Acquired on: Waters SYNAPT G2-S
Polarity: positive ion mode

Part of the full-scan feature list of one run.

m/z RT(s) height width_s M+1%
484.256 774 3.0e2 10 -
490.288 774 2.8e2 14 -
696.590 774 2.6e2 7 -
757.530 774 1.9e2 9 -
926.714 776 1.2e3 14 -
662.499 776 5.6e2 21 -
351.141 776 5.5e2 23 -
733.549 776 4.7e2 13 -
769.597 776 4.5e2 21 -
943.706 776 4.3e2 8 76
393.299 776 4.3e2 16 -
928.722 776 4.0e2 14 -
689.536 776 3.7e2 10 -
689.572 776 3.5e2 51 -
978.834 776 3.4e2 16 -
399.250 776 3.3e2 16 -
239.150 776 2.9e2 8 -
328.256 776 2.7e2 24 -
764.636 776 2.7e2 9 -
693.536 776 2.7e2 6 -
605.388 776 2.6e2 9 -
463.296 776 2.3e2 10 -
584.410 776 2.1e2 9 -
445.264 777 8.5e2 28 -
691.500 777 6.6e2 11 -
785.570 777 5.5e2 11 43
812.589 777 5.4e2 23 -
706.509 777 5.3e2 59 -
280.098 777 5.2e2 16 -
787.590 777 4.9e2 10 -
870.656 777 4.8e2 16 -
795.610 777 4.3e2 23 -
694.553 777 4.2e2 11 -
656.498 777 3.8e2 17 -
703.491 777 3.7e2 32 -
714.592 777 3.5e2 12 -
231.252 777 3.4e2 6 -
775.586 777 3.1e2 20 -
887.726 777 2.8e2 5 -
351.256 777 2.7e2 10 -
